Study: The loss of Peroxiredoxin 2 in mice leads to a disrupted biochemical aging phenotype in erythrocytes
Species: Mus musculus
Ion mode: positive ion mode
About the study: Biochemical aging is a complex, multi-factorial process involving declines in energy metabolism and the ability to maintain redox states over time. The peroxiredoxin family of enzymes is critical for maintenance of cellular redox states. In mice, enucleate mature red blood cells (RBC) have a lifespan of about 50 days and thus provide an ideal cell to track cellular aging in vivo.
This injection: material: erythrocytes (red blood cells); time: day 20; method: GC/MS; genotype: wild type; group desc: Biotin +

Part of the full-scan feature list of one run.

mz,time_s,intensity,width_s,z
146.3,962,1.2e5,1,-
163.1,962,6.8e4,2,-
265.4,963,1.0e5,2,-
72.2,963,1.9e5,3,-
354.7,963,8.6e4,1,-
356.2,964,7.7e4,2,-
176.2,964,5.9e4,3,-
266.6,964,7.7e4,2,-
97.1,964,6.9e4,1,-
190.2,965,6.9e4,2,-
415.3,965,6.6e4,2,-
329.1,965,6.5e4,4,-
295.4,965,6.0e4,4,-
197.3,965,7.0e4,2,-
279.3,965,7.0e4,2,-
209.7,966,6.7e4,1,-
400.9,966,6.4e4,2,-
329.0,966,6.4e4,2,-
104.0,966,6.3e4,1,-
72.2,966,1.4e5,5,-
415.0,966,1.2e5,1,-
356.1,966,8.0e4,3,-
96.0,966,2.3e5,2,-
133.2,966,1.7e5,3,-
430.0,966,1.2e5,3,-
131.8,966,7.0e4,1,-
146.2,967,1.3e5,4,-
220.4,967,6.3e4,1,-
265.0,967,1.2e5,5,-
401.2,967,7.2e4,3,-
131.0,967,8.4e4,2,-
177.1,967,1.2e5,5,-
326.1,967,1.1e5,4,-
328.2,967,6.9e4,2,-
204.3,967,6.2e4,3,-
176.2,968,8.3e4,2,-
279.6,968,7.4e4,2,-
269.2,968,6.7e4,1,-
280.4,968,1.6e5,1,-
135.0,968,1.1e5,7,-
220.4,968,6.7e4,2,-
265.3,968,7.0e4,5,-
356.3,969,8.5e4,3,-
399.1,969,7.6e4,1,-
266.1,969,6.2e4,2,-
283.1,969,2.4e5,6,-
194.0,969,7.9e4,2,-
134.1,969,7.4e4,2,-
324.2,969,7.0e4,3,-
195.1,969,6.8e4,1,-
145.6,970,6.6e4,2,-
96.9,970,1.1e5,2,-
295.1,970,8.0e4,3,-
203.2,970,5.9e4,6,-
210.3,970,7.4e4,2,-
357.2,970,6.2e4,1,-
329.3,970,5.9e4,2,-
325.3,970,8.9e4,3,-
415.2,970,8.4e4,4,-
95.2,971,6.6e4,1,-
222.1,971,6.9e4,2,-
149.1,971,1.3e5,1,1
117.0,971,9.1e4,4,-
72.2,972,1.7e5,2,-
89.2,972,9.0e4,1,-
268.1,972,7.4e4,2,-
192.2,972,1.6e5,4,-
343.0,972,1.4e5,3,1
223.1,972,7.2e4,1,-
190.3,972,1.0e5,2,-
146.0,973,6.7e4,4,-
103.1,973,6.1e4,2,-
197.1,973,6.1e4,2,-
132.3,973,7.5e4,4,-
222.2,974,8.2e4,1,-
163.0,974,8.1e4,3,-
428.7,974,7.1e4,2,-
326.2,974,8.3e4,2,-
284.2,974,8.2e4,3,-
191.9,974,7.2e4,2,-
78.1,974,6.6e4,2,-
197.1,975,6.9e4,1,-
135.1,975,1.1e5,3,1
253.1,975,7.3e4,3,-
430.3,975,7.1e4,5,-
219.0,975,6.3e4,2,-
415.1,975,1.5e5,1,-
340.2,975,1.1e5,2,-
96.1,976,2.2e5,6,-
340.6,976,1.5e5,2,-
269.1,976,6.8e4,3,-
339.1,976,5.9e4,6,-
324.8,976,1.1e5,3,-
220.8,976,6.3e4,2,-
179.1,976,7.5e4,1,1
280.6,976,1.8e5,2,-
249.1,977,8.6e4,2,-
430.0,977,8.3e4,2,-
357.2,977,7.4e4,1,-
503.3,977,7.3e4,1,-
96.9,977,7.9e4,1,-
324.2,977,6.3e4,2,-
326.0,977,8.2e4,2,-
280.0,977,7.8e4,3,-
95.4,977,7.7e4,2,-
119.2,977,7.5e4,1,-
132.2,978,7.7e4,4,-
251.1,978,6.8e4,1,-
205.0,978,1.5e5,1,-
163.1,978,6.2e4,3,-
78.0,978,6.6e4,3,-
115.0,978,5.9e4,3,-
356.2,978,7.4e4,5,-
295.1,979,8.2e4,2,-
284.1,979,6.4e4,3,-
96.2,979,1.8e5,2,-
205.5,979,9.6e4,1,-
248.9,979,7.1e4,2,-
432.2,979,6.1e4,1,-
177.1,979,9.8e4,2,-
131.2,979,7.7e4,2,-
97.3,979,7.2e4,1,-
190.7,979,1.3e5,2,-
328.9,979,7.1e4,2,-
325.0,980,1.8e5,4,1
132.7,980,1.6e5,2,-
204.1,980,1.0e5,2,-
356.9,981,6.2e4,1,-
218.8,981,6.7e4,2,-
267.1,981,1.7e5,5,-
265.1,981,1.3e5,5,-
249.0,981,1.1e5,3,-
340.1,981,9.2e4,2,-
292.9,981,6.7e4,1,-
117.2,981,7.6e4,1,-
416.1,981,7.3e4,1,-
266.1,981,6.7e4,7,-
343.6,981,6.1e4,1,-
146.5,982,1.9e5,1,-
132.4,982,7.5e4,1,-
338.7,982,7.4e4,2,-
415.1,982,9.0e4,4,-
279.5,982,7.6e4,2,-
131.4,982,6.3e4,2,-
103.0,982,5.9e4,3,-
430.1,982,9.2e4,2,-
194.1,982,7.9e4,1,-
310.7,983,1.4e5,2,-
279.2,983,6.6e4,3,-
309.4,983,6.3e4,2,-
310.0,983,1.3e5,1,-
128.8,983,9.9e4,3,-
129.3,983,8.8e4,2,-
204.1,983,1.1e5,2,-
97.0,983,9.2e4,2,-
55.1,983,8.2e4,2,-
339.2,983,7.7e4,2,-
71.2,983,7.2e4,2,-
87.2,983,6.4e4,3,-
84.1,983,6.3e4,1,-
129.1,983,1.9e5,2,-
128.3,983,7.3e4,2,-
57.2,983,7.2e4,2,-
329.1,983,6.7e4,3,-
190.6,984,1.5e5,5,-
328.1,984,7.5e4,4,-
280.2,984,2.2e5,1,-
132.8,984,1.5e5,2,-
340.1,984,7.2e4,2,-
178.2,984,7.0e4,3,-
78.0,984,7.7e4,1,-
356.0,985,7.0e4,7,-
326.2,985,8.8e4,11,-
430.3,985,6.4e4,4,-
309.1,985,6.2e4,3,-
72.1,985,1.5e5,6,-
146.5,985,1.3e5,3,-
149.1,985,9.9e4,4,-
252.1,985,6.0e4,2,-
415.3,986,6.2e4,1,-
95.6,986,9.8e4,3,-
284.1,986,6.0e4,2,-
205.4,986,1.4e5,3,-
97.0,986,9.6e4,2,-
249.2,986,1.0e5,4,-
194.2,986,7.7e4,6,-
189.1,986,6.1e4,4,-
340.4,987,1.2e5,2,-
204.4,988,8.2e4,3,-
399.2,988,7.4e4,1,-
133.8,988,6.9e4,2,-
205.8,988,2.6e5,2,-
96.8,988,9.4e4,2,-
327.3,988,9.4e4,2,-
163.1,988,7.8e4,6,-
489.2,988,5.9e4,2,-
177.0,988,1.0e5,6,-
430.0,988,6.7e4,2,-
148.1,989,1.3e5,4,-
89.0,989,6.2e4,1,-
